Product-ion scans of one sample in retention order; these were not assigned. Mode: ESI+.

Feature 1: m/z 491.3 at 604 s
108.0	38
141.0	42
159.0	66
167.1	81
216.9	32
227.1	39
279.2	36
288.9	57
318.8	30
352.8	33
362.9	30
391.3	78
412.9	34
413.3	32
416.4	30
427.0	31
464.7	32
473.3	41
488.8	36
489.4	33
491.2	33
491.3	100

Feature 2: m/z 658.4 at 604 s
148.1	6
174.1	6
226.9	12
228.1	13
246.1	12
247.1	7
247.1	7
269.1	6
274.1	15
275.2	6
292.2	14
375.2	7
404.7	6
426.3	9
486.3	11
538.4	6
546.3	6
598.4	16
599.4	9
636.8	6
655.9	6
658.4	100

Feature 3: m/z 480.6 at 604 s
57.1	9
158.2	7
198.1	7
242.3	14
256.3	7
308.7	8
339.2	7
345.9	7
365.2	8
366.2	9
396.2	6
413.3	20
445.8	9
477.3	25
477.4	11
478.3	8
478.5	7
480.5	100

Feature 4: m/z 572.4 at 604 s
98.9	8
151.0	8
174.1	7
175.1	7
202.1	8
202.1	13
220.1	15
247.1	9
248.1	27
249.1	8
266.1	15
298.0	8
334.7	9
383.2	11
391.3	9
400.2	11
458.3	7
482.8	7
512.4	15
570.3	7
570.4	9
572.4	100

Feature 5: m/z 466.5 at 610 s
96.1	3
109.7	2
148.1	5
176.1	4
190.9	2
214.3	2
222.1	4
223.1	2
224.1	3
227.0	2
242.3	2
311.5	2
361.5	2
362.9	2
369.7	3
402.3	2
428.8	2
447.3	3
466.3	5
466.4	2
466.5	100
466.8	2

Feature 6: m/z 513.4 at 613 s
104.8	7
176.4	11
227.0	12
244.9	7
308.9	12
312.9	7
318.8	7
324.2	9
365.3	7
370.9	7
377.2	9
379.9	8
413.3	13
446.8	11
494.7	8
510.4	7
510.6	7
510.8	8
511.3	8
511.6	7
511.8	8
513.4	100

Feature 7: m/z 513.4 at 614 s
131.1	6
182.9	6
184.9	6
220.4	6
226.9	11
242.9	9
306.9	12
335.2	5
371.2	6
413.3	6
451.4	6
471.8	14
482.8	7
485.8	6
487.8	7
491.8	6
510.9	7
511.3	11
511.6	6
511.8	7
513.4	7
513.4	100

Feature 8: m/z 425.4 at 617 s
125.1	7
204.5	5
211.6	5
220.9	4
227.0	5
240.9	6
255.2	5
288.9	11
301.2	5
310.9	6
332.8	6
341.2	5
357.1	5
358.9	7
359.2	5
382.8	6
383.0	8
390.2	5
401.2	8
425.3	12
425.4	100
425.5	9

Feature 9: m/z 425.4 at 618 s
54.0	3
103.3	2
171.8	2
220.9	2
223.2	3
227.0	2
244.8	2
258.9	2
271.9	2
288.9	3
331.4	2
357.1	2
395.6	2
398.0	2
422.2	2
423.2	2
423.3	2
423.7	2
425.2	2
425.3	4
425.4	100
425.5	6

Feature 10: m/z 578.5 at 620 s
135.1	6
227.0	7
265.1	4
271.0	4
306.9	5
311.3	5
324.3	6
362.9	5
439.1	5
444.8	4
465.2	5
498.3	5
502.9	4
509.3	5
510.8	5
510.9	5
527.8	5
575.4	9
576.4	4
576.4	4
576.5	5
578.4	100

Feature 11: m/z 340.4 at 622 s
114.1	5
152.1	6
165.0	8
167.2	6
183.1	6
184.9	5
190.9	5
195.2	5
200.7	5
217.6	5
228.2	7
263.1	8
263.2	6
297.0	7
298.3	6
301.1	5
303.3	6
321.2	5
321.4	5
322.3	5
338.3	16
340.4	100

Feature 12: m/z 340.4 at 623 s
46.8	5
87.3	3
97.1	3
107.7	4
109.1	4
111.0	4
128.1	4
130.1	4
137.1	5
194.9	3
212.2	3
240.2	5
301.1	3
319.9	3
321.3	10
322.3	4
338.3	10
340.4	100

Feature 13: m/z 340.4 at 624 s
69.5	7
111.0	8
170.2	11
198.6	7
219.2	8
267.3	7
282.3	7
284.3	11
302.1	11
303.3	5
338.3	25
340.2	8
340.3	6
340.4	100

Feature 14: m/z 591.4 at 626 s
155.9	7
159.0	7
165.1	8
175.0	6
184.9	16
227.0	9
235.1	6
236.1	8
252.9	6
267.1	6
285.1	6
309.1	8
369.2	6
385.0	6
388.8	6
406.2	7
479.3	6
524.8	8
554.4	8
569.6	6
588.4	6
591.4	100

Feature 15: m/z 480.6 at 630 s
184.9	6
189.2	7
196.1	6
208.9	6
225.1	5
228.3	5
240.2	5
240.3	6
242.3	6
256.3	9
291.2	5
296.3	6
316.2	5
357.1	7
360.3	6
383.0	6
441.3	9
442.3	5
469.6	8
478.3	7
480.5	7
480.6	100

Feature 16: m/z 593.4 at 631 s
55.8	9
149.1	16
167.1	10
183.1	9
184.9	13
193.0	9
195.1	15
213.1	29
306.9	9
311.1	9
320.9	13
350.2	10
388.8	9
456.8	9
479.2	9
479.3	12
533.4	10
537.3	9
587.5	10
591.4	69
591.5	11
593.4	100

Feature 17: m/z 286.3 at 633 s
89.6	7
104.1	6
109.1	5
113.1	5
118.0	5
137.3	6
138.5	5
140.1	5
141.2	6
198.1	5
209.6	5
217.1	5
220.0	7
236.1	6
238.9	8
240.2	5
243.5	5
266.3	6
284.3	40
284.4	5
285.9	6
286.3	100

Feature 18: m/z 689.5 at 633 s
109.5	19
133.1	20
201.0	19
205.1	37
223.1	21
230.8	21
233.1	18
251.1	100
261.1	28
325.2	32
329.2	17
352.9	18
353.1	30
361.0	18
407.2	21
463.6	18
519.3	21
579.4	21
631.4	21
685.4	30
687.4	33
689.5	41

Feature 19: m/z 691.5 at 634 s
91.5	8
133.1	7
159.0	8
187.1	7
205.1	21
223.1	9
226.9	9
233.1	14
251.1	37
252.1	10
261.1	8
269.1	12
407.2	8
520.3	7
576.3	7
579.3	8
580.3	10
631.4	21
632.4	7
688.5	10
689.5	15
691.4	100

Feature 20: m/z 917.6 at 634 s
205.1	14
415.2	81
416.2	22
417.2	20
471.2	73
472.2	30
527.3	100
528.3	43
563.2	22
637.3	23
675.3	13
693.4	29
694.4	27
731.4	18
732.4	13
749.4	67
750.4	47
751.4	19
787.5	15
805.5	29
806.5	17
917.6	15

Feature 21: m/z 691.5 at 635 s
177.1	9
205.1	8
207.1	8
228.1	6
233.1	14
251.1	24
252.1	8
284.8	13
325.2	7
403.2	6
407.2	5
445.3	7
519.3	20
520.3	7
578.4	7
631.4	13
688.5	18
689.5	22
691.2	8
691.4	100
691.6	6
691.8	6

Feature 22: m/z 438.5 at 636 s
60.9	2
81.4	2
123.4	2
148.1	2
170.1	2
186.2	3
214.3	2
242.3	3
255.9	2
301.2	2
316.1	2
327.8	3
371.2	2
390.5	2
393.2	2
401.1	2
438.3	3
438.4	3
438.5	100
438.8	5

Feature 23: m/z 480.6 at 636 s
63.0	4
129.5	4
213.3	4
219.2	12
226.3	4
226.9	4
243.9	4
256.1	4
256.3	4
270.3	5
301.1	4
311.1	4
316.8	4
317.1	5
318.2	4
366.6	4
397.0	5
441.3	7
442.3	5
478.3	4
478.8	11
480.5	100

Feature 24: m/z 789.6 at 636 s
195.1	10
227.0	16
232.9	14
269.0	10
279.1	44
280.1	12
297.1	11
305.1	11
603.8	10
617.4	17
641.0	10
652.8	10
677.4	10
678.4	11
727.5	12
729.5	13
730.5	13
770.9	10
785.5	11
786.6	13
787.5	18
789.5	100

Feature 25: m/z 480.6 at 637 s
108.0	5
120.3	5
193.0	5
193.1	5
203.1	4
206.4	5
243.9	6
252.0	5
269.8	4
276.9	5
306.2	5
321.8	5
335.2	6
335.7	4
388.6	5
401.8	6
439.1	5
441.3	8
454.6	5
478.5	5
478.8	6
480.5	100

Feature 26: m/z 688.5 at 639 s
159.1	22
187.1	45
201.0	24
205.1	36
206.1	29
223.1	47
227.0	31
233.1	54
251.1	100
269.1	67
404.2	22
465.2	21
516.3	20
519.3	59
579.3	21
628.4	20
631.4	45
632.4	42
685.5	23
686.5	26
688.5	67
688.5	20

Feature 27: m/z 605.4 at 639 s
146.9	9
151.1	8
157.1	7
179.1	15
184.9	7
225.1	9
226.1	9
227.0	8
277.2	8
362.9	7
404.9	7
420.8	13
421.8	8
432.3	9
433.2	12
441.3	9
468.6	7
493.3	15
494.3	9
575.6	7
603.4	16
605.4	100

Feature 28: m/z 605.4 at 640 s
147.0	3
151.1	3
159.0	4
164.1	3
179.1	3
197.1	4
207.1	3
225.1	5
227.0	3
321.1	5
336.9	7
352.8	5
360.8	3
394.8	3
489.8	3
493.0	3
493.3	4
494.3	6
506.8	3
545.4	4
603.4	9
605.4	100

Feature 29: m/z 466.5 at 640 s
71.5	6
124.2	6
160.0	6
242.3	5
266.0	4
286.8	4
288.1	5
331.6	5
340.3	5
349.9	4
353.3	5
365.1	4
400.2	5
400.8	5
446.0	5
447.9	4
464.5	10
466.3	5
466.5	100

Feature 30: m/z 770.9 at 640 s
159.0	16
226.6	10
226.9	100
228.0	9
261.1	9
288.2	11
294.9	10
315.2	11
334.2	14
352.8	10
362.9	25
364.9	9
430.9	24
431.9	17
498.9	53
499.9	12
500.0	9
566.9	13
601.4	10
702.9	10
714.5	10
715.5	9

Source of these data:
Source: Cyanobacteria
Acquired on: maXis
Preparation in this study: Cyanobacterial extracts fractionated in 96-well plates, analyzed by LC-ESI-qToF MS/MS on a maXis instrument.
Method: LC-ESI-qToF MS/MS, maXis
Data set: Cyanobacteria
Accession: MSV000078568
